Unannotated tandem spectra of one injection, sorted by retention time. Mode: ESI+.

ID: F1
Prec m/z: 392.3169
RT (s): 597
peak	Ion m/z	I
1	119.0847	68
2	143.9263	90
3	149.0202	87
4	150.0253	72
5	236.1736	84
6	240.0460	97
7	247.9292	68
8	249.0775	105
9	252.7785	79
10	260.9114	68
11	265.1429	81
12	270.0555	82
13	277.1062	77
14	285.9146	79
15	288.9850	78
16	307.0126	68
17	313.0995	68
18	333.1739	100
19	334.3083	95
20	338.9932	88
21	359.6647	78
22	362.0616	92
23	362.1449	77
24	363.1644	74
25	371.9551	72
26	373.9613	68
27	390.2989	92
28	392.3143	999

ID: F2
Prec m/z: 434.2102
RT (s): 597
peak	Ion m/z	I
1	177.1012	71
2	208.9027	78
3	220.0825	69
4	248.9581	68
5	251.1185	63
6	297.1205	92
7	314.1251	75
8	318.1626	65
9	329.1228	75
10	330.1533	118
11	344.1401	342
12	345.1474	126
13	358.1564	171
14	359.1561	147
15	360.1699	94
16	372.3236	83
17	374.1827	118
18	375.1977	69
19	386.1429	211
20	387.1534	138
21	388.1287	69
22	389.1382	73
23	404.1578	665
24	405.1695	107
25	418.1836	85
26	419.1806	117
27	420.1781	69
28	434.2050	999

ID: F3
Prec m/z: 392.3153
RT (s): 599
peak	Ion m/z	I
1	144.0170	87
2	149.0227	89
3	163.1111	89
4	179.9197	112
5	184.9436	87
6	209.1185	99
7	219.9379	112
8	227.9309	107
9	229.0590	89
10	233.0491	99
11	239.9319	84
12	254.9315	99
13	278.0877	90
14	285.9819	84
15	293.9661	104
16	300.0711	100
17	326.9767	102
18	328.2195	87
19	330.0247	99
20	330.9002	107
21	338.9858	97
22	345.7355	118
23	351.0064	82
24	360.6656	95
25	372.2737	123
26	373.9652	104
27	390.3000	140
28	392.3168	999

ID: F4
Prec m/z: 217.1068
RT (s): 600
peak	Ion m/z	I
1	93.9528	43
2	102.9289	70
3	112.0868	62
4	112.9227	76
5	128.9841	67
6	131.0030	85
7	136.9225	39
8	168.9758	74
9	173.0984	78
10	176.0804	74
11	177.1224	109
12	181.9355	71
13	189.0831	60
14	191.0035	93
15	199.1193	68
16	200.8614	84
17	201.1125	54
18	215.0862	67
19	215.1241	45
20	217.1039	999

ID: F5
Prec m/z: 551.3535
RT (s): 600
peak	Ion m/z	I
1	125.0429	83
2	133.0864	88
3	138.0309	123
4	142.0581	72
5	197.0075	98
6	199.0968	97
7	230.9031	77
8	265.1591	77
9	303.1403	82
10	318.2123	83
11	327.2205	93
12	338.9712	103
13	356.9825	83
14	359.4384	133
15	401.1871	98
16	413.2065	75
17	465.2704	108
18	466.2497	127
19	479.9410	85
20	480.1765	73
21	485.3012	88
22	504.8817	72
23	505.9287	73
24	507.8953	73
25	509.3275	90
26	521.9629	90
27	548.8723	115
28	551.3559	999

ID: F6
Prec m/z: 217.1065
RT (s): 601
peak	Ion m/z	I
1	103.0339	93
2	128.9870	120
3	135.1028	84
4	163.1161	98
5	164.2135	95
6	166.1266	43
7	174.9963	118
8	177.0121	118
9	194.9402	95
10	200.9686	72
11	213.9435	52
12	217.1046	999

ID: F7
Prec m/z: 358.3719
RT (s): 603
peak	Ion m/z	I
1	99.9902	120
2	102.0967	112
3	106.0905	116
4	177.0880	110
5	184.0731	125
6	195.0125	99
7	197.1276	87
8	243.9655	129
9	246.3024	74
10	264.2621	68
11	272.9280	70
12	276.9505	85
13	279.9327	76
14	297.1308	141
15	301.1718	63
16	336.1119	127
17	338.3376	74
18	340.3564	150
19	341.3533	85
20	342.1959	72
21	343.6553	112
22	349.3008	118
23	358.3675	999

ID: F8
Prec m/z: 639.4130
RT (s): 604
peak	Ion m/z	I
1	127.0373	19
2	171.0608	37
3	199.0967	19
4	201.0701	19
5	219.0856	22
6	259.1143	19
7	273.1450	23
8	287.1425	18
9	327.2202	15
10	337.1068	19
11	375.1928	34
12	376.8455	17
13	441.3071	15
14	453.0612	17
15	514.2888	15
16	514.9796	16
17	526.6289	15
18	553.2931	42
19	554.2969	25
20	557.2827	15
21	567.3127	15
22	571.6564	23
23	580.7521	15
24	615.0364	19
25	619.3279	17
26	620.5865	18
27	622.0400	16
28	639.4072	999

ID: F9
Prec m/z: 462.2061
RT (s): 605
peak	Ion m/z	I
1	120.0857	275
2	130.0707	350
3	144.9116	290
4	159.1173	335
5	172.0776	295
6	223.1280	280
7	229.9151	275
8	252.2503	340
9	255.2366	265
10	259.1751	345
11	288.1161	544
12	303.9342	280
13	314.1356	275
14	328.1004	345
15	344.1734	649
16	345.1844	450
17	359.1816	305
18	373.1468	295
19	385.8579	315
20	386.1843	999
21	387.1858	275
22	388.1600	310
23	416.1485	335
24	420.1775	305
25	430.1689	415
26	431.1816	320
27	442.3403	290
28	462.2006	879

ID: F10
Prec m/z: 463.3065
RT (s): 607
peak	Ion m/z	I
1	112.0488	55
2	120.0835	72
3	127.0368	84
4	133.0083	52
5	171.0632	56
6	172.8628	50
7	199.0939	63
8	215.0861	71
9	218.0676	58
10	220.1090	79
11	222.8634	67
12	244.1208	57
13	262.9082	50
14	278.9279	54
15	308.9788	56
16	320.3672	62
17	354.1340	51
18	369.9503	62
19	372.9189	53
20	373.0727	56
21	375.9111	76
22	377.1837	58
23	378.9268	56
24	379.9192	54
25	399.9203	60
26	411.0771	75
27	417.7903	70
28	463.3025	999

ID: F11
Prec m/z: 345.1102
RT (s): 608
peak	Ion m/z	I
1	100.0757	38
2	120.0835	26
3	132.0711	31
4	151.1046	26
5	156.1386	284
6	157.0280	17
7	172.1178	36
8	221.9848	43
9	232.9851	23
10	245.1636	21
11	277.9847	38
12	286.0827	18
13	286.3184	27
14	287.3093	32
15	299.1649	29
16	299.6746	29
17	299.8848	30
18	302.1049	31
19	321.1584	30
20	327.2717	27
21	328.8974	35
22	331.1172	27
23	341.6731	28
24	343.1498	20
25	343.1793	32
26	343.2195	46
27	343.3858	29
28	345.1064	999

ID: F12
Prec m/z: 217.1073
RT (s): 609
peak	Ion m/z	I
1	92.9082	52
2	128.9903	75
3	136.9690	65
4	143.8736	55
5	155.1458	88
6	158.9591	63
7	174.9939	94
8	205.9394	62
9	209.9769	48
10	215.1181	135
11	217.1044	999

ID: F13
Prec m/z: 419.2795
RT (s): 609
peak	Ion m/z	I
1	149.0278	50
2	179.9944	55
3	187.0714	39
4	199.0911	41
5	235.8921	35
6	242.1595	43
7	256.0575	49
8	260.9949	47
9	285.1006	28
10	289.0492	34
11	291.0625	41
12	293.1387	61
13	300.3226	51
14	314.9685	41
15	332.2589	54
16	333.1737	22
17	344.0573	39
18	345.1472	40
19	348.9064	44
20	348.9473	48
21	356.7755	40
22	363.9383	29
23	378.9538	35
24	395.1190	46
25	404.1700	51
26	412.8543	39
27	414.6881	37
28	419.2747	999

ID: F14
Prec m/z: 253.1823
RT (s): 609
peak	Ion m/z	I
1	109.0648	83
2	122.8868	83
3	128.9857	117
4	135.1143	87
5	136.9305	90
6	141.0588	158
7	145.1032	92
8	149.9472	92
9	156.1339	79
10	163.0245	113
11	182.0857	88
12	190.9759	43
13	193.1188	71
14	193.9965	81
15	196.1200	135
16	197.0157	109
17	199.0826	77
18	202.0420	119
19	212.1105	77
20	215.0160	81
21	220.1325	66
22	221.1376	98
23	229.0709	103
24	229.9543	83
25	248.0074	132
26	253.1793	999

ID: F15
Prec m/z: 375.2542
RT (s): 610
peak	Ion m/z	I
1	107.9620	85
2	129.9664	96
3	130.9939	72
4	151.1463	117
5	198.9171	165
6	203.9958	180
7	219.8965	167
8	230.9030	128
9	233.1219	98
10	243.2138	100
11	249.1434	78
12	251.0759	148
13	264.0583	74
14	277.0068	111
15	283.0010	111
16	289.1305	65
17	294.7172	154
18	306.9707	126
19	312.3076	87
20	313.2016	87
21	323.0265	85
22	326.2502	159
23	330.1078	137
24	331.2260	82
25	336.8493	96
26	357.2306	89
27	358.9328	104
28	375.2505	999

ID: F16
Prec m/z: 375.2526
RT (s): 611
peak	Ion m/z	I
1	158.9266	46
2	161.9566	76
3	171.0751	55
4	188.0227	80
5	191.9701	48
6	222.1926	57
7	228.1202	56
8	228.9024	70
9	238.9680	60
10	247.1746	65
11	252.9273	64
12	263.2440	67
13	293.9422	65
14	295.1034	67
15	295.1992	58
16	305.9500	57
17	306.9464	80
18	322.0687	38
19	323.9501	85
20	333.1522	48
21	340.2181	77
22	350.1792	64
23	354.7149	70
24	360.9604	48
25	373.1959	70
26	373.2283	61
27	373.7074	39
28	375.2489	999

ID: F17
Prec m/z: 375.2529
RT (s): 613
peak	Ion m/z	I
1	120.0596	32
2	129.9482	59
3	138.9068	41
4	143.8857	47
5	169.7890	34
6	170.9944	47
7	176.0698	35
8	191.8736	28
9	218.1588	34
10	221.1407	58
11	226.9074	37
12	240.0923	45
13	249.0838	35
14	255.1794	50
15	265.9147	34
16	265.9374	44
17	270.3139	33
18	292.8820	30
19	294.9633	38
20	312.9059	48
21	323.0981	40
22	323.2198	38
23	329.4067	52
24	331.2297	64
25	338.0045	30
26	343.6811	29
27	373.2497	30
28	375.2503	999

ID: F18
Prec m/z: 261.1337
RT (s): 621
peak	Ion m/z	I
1	112.9968	77
2	162.9791	50
3	165.1663	75
4	186.9193	59
5	203.1442	61
6	204.8896	48
7	205.1204	47
8	220.9190	46
9	222.1720	68
10	223.1847	54
11	238.9467	144
12	248.8924	94
13	259.1082	69
14	259.2834	163
15	261.1314	999

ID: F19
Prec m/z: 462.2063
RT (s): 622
peak	Ion m/z	I
1	135.1122	500
2	144.0792	492
3	149.0471	384
4	184.1110	476
5	245.0423	507
6	288.2414	469
7	296.1609	384
8	297.1253	430
9	314.1641	423
10	315.1596	430
11	326.1282	446
12	327.1453	415
13	343.1634	500
14	343.8363	438
15	344.1856	469
16	346.9506	469
17	352.1186	423
18	359.1480	415
19	371.1587	430
20	414.9035	400
21	415.1508	684
22	415.1913	400
23	419.0445	446
24	422.2201	407
25	430.1673	999
26	431.1837	699
27	441.3326	407
28	445.2014	392

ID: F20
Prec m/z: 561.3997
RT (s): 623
peak	Ion m/z	I
1	104.1074	97
2	114.9834	157
3	152.0702	122
4	159.1149	103
5	211.9456	81
6	224.9423	110
7	229.1344	118
8	234.1473	95
9	254.8713	118
10	282.9879	93
11	309.9489	89
12	333.0434	108
13	355.9531	89
14	367.1310	126
15	367.2035	126
16	382.2856	85
17	400.8565	83
18	401.0518	126
19	422.8419	93
20	424.8987	99
21	437.9567	122
22	439.6701	89
23	453.3454	114
24	467.7724	114
25	497.2287	116
26	499.0854	83
27	519.3112	132
28	561.3989	999

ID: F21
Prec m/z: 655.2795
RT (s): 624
peak	Ion m/z	I
1	163.0603	101
2	176.0699	87
3	209.1157	70
4	220.0590	72
5	252.0893	75
6	313.0011	75
7	346.1910	77
8	353.1388	81
9	367.1310	72
10	389.1804	72
11	396.8303	94
12	401.1798	78
13	412.1601	123
14	414.1362	115
15	414.1679	98
16	426.1790	71
17	503.8495	78
18	520.2225	66
19	547.8334	71
20	549.2070	212
21	550.2180	119
22	593.2014	68
23	595.2298	94
24	616.1737	317
25	617.1740	94
26	625.2343	116
27	653.4304	248
28	655.2717	999

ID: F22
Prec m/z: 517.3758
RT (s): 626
peak	Ion m/z	I
1	127.8897	999
2	135.0058	624
3	200.9489	611
4	278.9381	541
5	296.9320	624
6	315.0006	458
7	325.1908	416
8	334.9747	749
9	344.0319	486
10	393.1203	791
11	420.6838	666
12	422.0891	624
13	437.9858	708
14	456.1846	569
15	456.2527	388
16	463.4044	472
17	470.0219	527
18	474.2683	527
19	475.3264	416
20	477.1592	583
21	478.0987	486
22	479.5009	597
23	489.8299	818
24	495.3000	611
25	495.6722	888
26	495.7564	555
27	510.0690	319
28	515.0251	541

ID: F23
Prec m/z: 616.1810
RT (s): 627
peak	Ion m/z	I
1	123.0790	231
2	135.0105	151
3	262.9247	154
4	288.9413	161
5	315.3505	179
6	327.2309	154
7	332.9345	182
8	352.3241	165
9	364.2881	252
10	371.4259	168
11	377.9748	238
12	397.9730	228
13	413.1542	168
14	430.9547	186
15	444.1886	200
16	455.1270	165
17	510.3703	151
18	554.2806	144
19	555.1638	175
20	557.1611	999
21	557.2174	137
22	557.7532	140
23	558.1635	189
24	559.1746	172
25	567.2689	179
26	578.0701	193
27	596.4930	186
28	614.1917	217

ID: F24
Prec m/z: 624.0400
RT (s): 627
peak	Ion m/z	I
1	331.9500	47
2	393.9735	49
3	413.9770	25
4	455.9878	34
5	475.9904	45
6	477.9861	64
7	540.0069	102
8	558.0196	42
9	622.0293	999
10	624.0323	21

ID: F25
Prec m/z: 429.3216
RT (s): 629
peak	Ion m/z	I
1	143.0871	191
2	189.1651	354
3	216.1440	258
4	224.9421	258
5	226.9044	241
6	255.2144	342
7	267.2664	213
8	285.1209	281
9	311.2938	999
10	312.9164	303
11	313.2052	241
12	328.2195	224
13	341.2430	314
14	350.1568	213
15	354.2278	230
16	354.9023	224
17	358.9857	393
18	363.1606	258
19	364.9263	202
20	384.8188	219
21	384.9438	303
22	386.0300	275
23	394.7871	432
24	400.2628	230
25	410.1578	230
26	424.4023	196
27	426.3273	202
28	427.3161	253

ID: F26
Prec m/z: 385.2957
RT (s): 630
peak	Ion m/z	I
1	101.0577	539
2	144.0910	640
3	163.0170	685
4	177.1595	584
5	194.9430	471
6	201.0899	505
7	210.1010	449
8	215.9685	483
9	234.8054	494
10	243.0680	763
11	245.1107	438
12	256.9597	505
13	265.0910	651
14	274.0009	640
15	279.9593	460
16	286.0290	471
17	296.1950	449
18	305.9256	617
19	314.9475	561
20	327.2277	999
21	328.2303	494
22	334.3119	438
23	343.2238	505
24	344.2311	662
25	352.3201	561
26	361.2441	674
27	366.3082	572
28	373.7458	471

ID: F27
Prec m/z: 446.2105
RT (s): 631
peak	Ion m/z	I
1	107.0890	103
2	115.0345	106
3	177.0641	109
4	251.1189	195
5	300.1330	98
6	300.1710	109
7	314.9756	111
8	326.1454	105
9	327.1438	195
10	330.1591	98
11	342.1147	215
12	342.1425	117
13	344.1351	98
14	344.1753	114
15	357.1484	120
16	358.1503	125
17	359.1525	255
18	371.1633	108
19	372.1645	181
20	402.1855	140
21	414.1822	272
22	416.1654	120
23	418.2130	146
24	426.3207	151
25	427.8241	100
26	428.3070	115
27	429.2001	154
28	446.2077	999

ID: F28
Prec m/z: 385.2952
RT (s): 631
peak	Ion m/z	I
1	136.9364	125
2	167.9966	116
3	177.0905	86
4	180.9703	90
5	195.0624	112
6	204.9178	73
7	222.1510	86
8	240.2710	81
9	262.9727	107
10	267.1687	130
11	286.0423	83
12	287.3026	110
13	289.8212	79
14	290.9098	114
15	293.1067	118
16	313.2086	103
17	316.9141	77
18	326.3363	90
19	327.2213	140
20	328.2409	68
21	331.2078	57
22	342.1111	147
23	343.2015	125
24	344.7924	140
25	355.0934	64
26	364.9375	81
27	372.9113	95
28	385.2926	999

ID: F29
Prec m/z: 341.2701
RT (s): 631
peak	Ion m/z	I
1	106.0884	853
2	135.0010	609
3	163.0754	341
4	184.0676	621
5	204.9320	560
6	236.9264	390
7	248.0952	572
8	257.2340	353
9	260.0794	560
10	261.9088	645
11	286.2208	585
12	286.3150	366
13	301.2097	536
14	307.8883	682
15	308.0979	962
16	308.1433	536
17	316.9389	645
18	323.1910	548
19	326.3004	438
20	339.1909	999

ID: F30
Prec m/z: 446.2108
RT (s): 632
peak	Ion m/z	I
1	103.0965	88
2	201.1011	138
3	218.1293	117
4	221.1095	97
5	251.1197	107
6	252.1283	90
7	256.2614	108
8	312.1243	133
9	313.1381	95
10	328.1477	89
11	329.1526	145
12	330.1592	207
13	342.1325	90
14	343.1324	138
15	344.1737	132
16	356.1365	181
17	357.1530	133
18	358.1512	144
19	359.1583	87
20	372.1685	104
21	386.1804	89
22	403.1907	111
23	414.1791	154
24	416.1587	103
25	418.2087	139
26	428.1994	115
27	431.1762	122
28	446.2063	999

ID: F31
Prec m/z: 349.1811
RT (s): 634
peak	Ion m/z	I
1	101.9539	120
2	127.1121	126
3	129.9527	100
4	184.0704	98
5	215.1007	102
6	230.9484	90
7	238.8726	90
8	240.0830	78
9	249.0680	112
10	267.9208	80
11	282.1313	46
12	285.9314	78
13	286.0997	94
14	288.9343	90
15	294.9632	152
16	296.9387	98
17	303.7191	114
18	308.2569	84
19	310.0748	98
20	321.1728	60
21	324.0396	64
22	335.3060	124
23	341.0151	88
24	342.2842	120
25	347.1950	86
26	347.2544	211
27	349.1766	999

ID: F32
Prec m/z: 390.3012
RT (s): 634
peak	Ion m/z	I
1	135.0034	47
2	141.9300	69
3	171.9769	65
4	173.0984	74
5	210.8690	47
6	231.9435	61
7	275.9083	62
8	309.1993	81
9	310.9445	53
10	318.2336	47
11	324.0611	83
12	332.9124	79
13	338.9418	47
14	339.0114	104
15	352.0848	62
16	365.1886	59
17	369.0170	74
18	376.9615	46
19	388.1561	46
20	390.2979	999

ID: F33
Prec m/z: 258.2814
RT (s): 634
peak	Ion m/z	I
1	176.9503	409
2	217.9971	210
3	218.0823	315
4	232.1324	292
5	233.0460	205
6	235.9656	368
7	237.9446	257
8	256.2232	187
9	256.2742	251
10	258.2801	999

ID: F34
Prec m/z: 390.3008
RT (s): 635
peak	Ion m/z	I
1	128.0090	73
2	137.0320	69
3	147.9508	53
4	172.9492	53
5	173.0827	54
6	183.9840	79
7	184.1136	71
8	216.9201	51
9	224.1042	50
10	246.0620	83
11	251.9187	66
12	285.1714	88
13	291.0899	54
14	292.1128	66
15	292.9433	74
16	295.1958	68
17	297.9857	58
18	310.0609	78
19	323.0088	61
20	329.2623	50
21	333.9409	62
22	356.8208	98
23	358.0098	58
24	360.0132	84
25	362.2586	53
26	372.2661	79
27	390.2972	999

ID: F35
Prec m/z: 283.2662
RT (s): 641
peak	Ion m/z	I
1	133.0863	606
2	153.1297	630
3	157.0929	380
4	169.0947	452
5	172.8602	571
6	173.8244	309
7	176.8020	618
8	202.9852	464
9	239.1403	678
10	242.2402	571
11	244.1022	630
12	252.1903	999
13	257.1096	749
14	281.1460	428
15	281.1860	452

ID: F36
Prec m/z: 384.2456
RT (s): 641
peak	Ion m/z	I
1	123.0149	100
2	211.0598	110
3	237.1195	98
4	243.1300	103
5	243.1672	132
6	263.0987	101
7	275.1814	107
8	278.1441	110
9	285.1612	136
10	306.1924	127
11	308.2233	302
12	314.2425	101
13	322.1996	98
14	322.2651	183
15	323.2729	431
16	324.2138	168
17	326.2372	357
18	327.2356	203
19	332.2589	268
20	338.2342	214
21	339.2439	197
22	342.2510	100
23	344.2435	221
24	356.2478	447
25	357.2531	134
26	362.2631	454
27	382.2603	194
28	384.2413	999

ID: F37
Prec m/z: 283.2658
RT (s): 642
peak	Ion m/z	I
1	107.0890	379
2	134.0962	420
3	177.1674	214
4	193.1577	269
5	212.0151	365
6	229.2096	248
7	239.2358	303
8	261.2556	179
9	283.2639	999

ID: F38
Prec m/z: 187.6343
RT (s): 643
peak	Ion m/z	I
1	97.9687	484
2	97.9923	298
3	100.0052	385
4	106.9079	155
5	116.0014	410
6	116.9486	298
7	118.0186	354
8	118.9392	273
9	128.9519	292
10	128.9813	230
11	132.0392	329
12	132.0690	323
13	134.0994	217
14	138.1245	335
15	144.9308	285
16	145.9338	422
17	149.1202	999
18	151.0093	372
19	160.9502	285
20	163.1111	285
21	163.9434	366
22	169.9084	372
23	173.0723	310
24	179.1282	273
25	182.0455	236

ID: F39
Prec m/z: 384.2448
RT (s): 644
peak	Ion m/z	I
1	172.0683	183
2	212.1136	174
3	220.1298	168
4	239.1404	161
5	246.1401	192
6	248.1205	177
7	254.7410	174
8	292.1876	195
9	293.1989	195
10	294.2049	189
11	306.0718	207
12	308.2223	503
13	322.2715	564
14	323.2759	542
15	324.2826	234
16	325.2123	165
17	326.2393	999
18	327.2355	347
19	332.2498	171
20	338.2338	652
21	339.2312	253
22	344.2497	244
23	356.2426	271
24	358.2169	165
25	358.2734	207
26	362.2674	530
27	364.8617	183
28	382.3360	161

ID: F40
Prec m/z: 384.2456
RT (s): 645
peak	Ion m/z	I
1	279.1639	113
2	289.1643	117
3	295.1858	155
4	302.2018	118
5	308.2273	227
6	314.2395	195
7	315.2317	113
8	322.2721	336
9	323.2744	523
10	324.2187	139
11	324.3656	115
12	325.2168	202
13	326.2363	565
14	331.2219	117
15	332.2481	162
16	333.2828	115
17	337.1963	138
18	338.2336	170
19	341.7026	130
20	344.2552	310
21	345.2497	181
22	356.2454	279
23	362.2635	225
24	363.2666	115
25	368.2603	117
26	371.2490	124
27	382.2669	134
28	384.2417	999

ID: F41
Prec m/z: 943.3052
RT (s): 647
peak	Ion m/z	I
1	192.9807	29
2	226.9524	36
3	288.9207	29
4	321.1942	34
5	322.2726	999
6	323.2735	327
7	324.2786	39
8	364.2954	37
9	375.1630	36
10	406.2695	31
11	447.0744	33
12	538.8660	27
13	616.0043	32
14	616.4687	30
15	640.0575	25
16	644.0116	193
17	644.3494	25
18	646.0024	29
19	646.4577	27
20	679.1854	25
21	792.8843	27
22	796.5872	30
23	815.9357	27
24	838.0552	28
25	847.5652	29
26	853.4853	29
27	882.3658	48
28	891.8974	27

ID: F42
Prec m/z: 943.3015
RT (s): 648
peak	Ion m/z	I
1	220.9366	41
2	226.9434	38
3	252.9083	48
4	301.0717	43
5	322.2717	999
6	322.3639	41
7	322.7830	77
8	323.1911	38
9	323.2708	166
10	323.9716	42
11	324.2777	52
12	325.2732	47
13	327.2287	51
14	349.1669	36
15	382.0247	46
16	490.3693	55
17	558.7497	39
18	566.0272	35
19	581.2429	35
20	583.2729	46
21	616.1668	36
22	644.0127	122
23	645.0009	109
24	703.7915	41
25	740.9744	36
26	777.2545	36
27	837.1338	39
28	850.8130	37

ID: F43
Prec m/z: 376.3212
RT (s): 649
peak	Ion m/z	I
1	107.9682	64
2	112.9946	77
3	145.1057	120
4	146.9021	70
5	244.9301	91
6	269.0393	70
7	280.7124	136
8	295.1957	71
9	298.8451	118
10	302.1881	95
11	315.7250	75
12	317.2509	86
13	319.2036	45
14	326.0274	136
15	327.9923	78
16	328.8327	100
17	335.2733	77
18	335.8930	71
19	336.9809	93
20	342.2552	75
21	344.6669	43
22	346.9022	77
23	357.0388	70
24	376.3177	999

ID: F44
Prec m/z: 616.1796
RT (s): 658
peak	Ion m/z	I
1	203.1697	142
2	270.9722	145
3	320.2322	101
4	322.2797	116
5	328.1476	133
6	348.1156	150
7	349.1784	104
8	358.9709	109
9	393.9574	104
10	412.7700	116
11	422.8993	97
12	448.2538	118
13	462.3648	106
14	475.3744	116
15	475.9951	101
16	481.8966	125
17	489.8982	118
18	498.1436	193
19	499.1538	106
20	523.8154	138
21	527.7947	99
22	536.4023	140
23	545.7394	135
24	555.1697	152
25	557.1638	659
26	558.1709	285
27	560.1576	99
28	616.1778	999

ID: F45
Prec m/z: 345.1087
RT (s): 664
peak	Ion m/z	I
1	105.0313	100
2	136.9179	82
3	156.1393	448
4	165.9780	105
5	167.9117	88
6	177.9233	105
7	187.0144	88
8	244.9208	73
9	247.9231	90
10	259.0088	88
11	264.1296	57
12	280.8459	44
13	282.9142	126
14	286.3027	113
15	299.0895	96
16	303.2270	96
17	338.9200	90
18	341.0043	92
19	341.7286	52
20	343.2239	103
21	345.1081	999

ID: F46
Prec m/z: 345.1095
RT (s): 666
peak	Ion m/z	I
1	140.9573	58
2	156.1383	370
3	157.1421	114
4	166.9845	63
5	184.0775	104
6	186.0957	44
7	193.0913	62
8	203.1100	47
9	207.9776	50
10	249.8917	40
11	260.9694	61
12	263.2441	37
13	267.1980	37
14	279.2672	54
15	280.8692	68
16	285.8541	44
17	299.0723	67
18	303.2270	54
19	303.9066	49
20	305.2438	56
21	315.1348	50
22	320.9768	47
23	328.3205	54
24	332.2085	58
25	338.1400	68
26	343.2165	50
27	343.3861	66
28	345.1067	999

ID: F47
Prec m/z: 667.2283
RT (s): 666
peak	Ion m/z	I
1	156.1381	156
2	157.1428	38
3	189.0885	22
4	247.9105	21
5	341.1733	29
6	345.1060	999
7	346.1083	290
8	347.1070	134
9	348.0985	32
10	348.1213	35
11	532.0505	29
12	565.0903	20
13	572.8232	30
14	590.8484	23
15	607.4350	27
16	629.5929	21
17	647.5919	24
18	650.9896	22

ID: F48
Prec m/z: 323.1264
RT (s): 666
peak	Ion m/z	I
1	155.8209	76
2	156.1390	999
3	157.1421	120
4	175.0362	85
5	186.2151	67
6	198.1881	37
7	207.0587	49
8	209.1617	49
9	226.9615	80
10	236.1278	62
11	259.8935	58
12	264.2331	56
13	282.2818	52
14	285.2723	80
15	292.9604	82
16	293.9047	66
17	321.2622	49

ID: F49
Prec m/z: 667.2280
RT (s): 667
peak	Ion m/z	I
1	156.1357	295
2	157.1429	66
3	194.9320	57
4	260.0251	72
5	265.2628	52
6	273.1945	58
7	341.2027	72
8	344.2238	52
9	345.1048	999
10	346.1129	89
11	346.3095	71
12	347.1045	252
13	363.1228	55
14	365.1355	53
15	380.1562	57
16	405.0151	52
17	435.9141	83
18	478.9345	53
19	501.8144	52
20	514.2846	53
21	529.0938	65
22	559.2110	72
23	567.1454	97
24	624.7485	58
25	626.9093	53
26	630.2173	62
27	633.8848	55
28	665.2285	55

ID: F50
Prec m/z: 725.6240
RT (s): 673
peak	Ion m/z	I
1	161.0941	82
2	235.1714	127
3	241.0213	99
4	273.1911	110
5	304.9065	79
6	311.1341	80
7	374.3027	999
8	375.3080	314
9	376.3049	127
10	401.2070	95
11	408.2294	80
12	433.1261	79
13	456.9754	82
14	460.8422	75
15	495.3618	125
16	496.8823	109
17	506.1166	114
18	521.8809	77
19	523.1047	79
20	538.1686	92
21	540.1696	77
22	542.8835	95
23	551.3182	79
24	583.3595	94
25	613.1674	102
26	644.0155	75
27	654.2737	107
28	680.9915	80

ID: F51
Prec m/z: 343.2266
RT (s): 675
peak	Ion m/z	I
1	106.0371	100
2	106.9675	145
3	135.0034	126
4	135.1121	156
5	142.0201	120
6	165.1507	112
7	169.9810	140
8	172.9465	114
9	184.0704	126
10	232.8151	131
11	242.2557	154
12	273.1877	109
13	286.3117	112
14	287.2689	112
15	299.1100	167
16	301.2202	120
17	303.1922	128
18	304.2465	159
19	312.1740	131
20	313.2896	170
21	319.3884	145
22	320.6772	128
23	324.3155	151
24	327.2142	154
25	335.1530	134
26	341.2742	162
27	341.3165	176
28	343.2236	999

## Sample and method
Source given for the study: mixed oral bacterial isolates
Mass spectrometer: maXis
Sample: material: biofilm extract
Dataset: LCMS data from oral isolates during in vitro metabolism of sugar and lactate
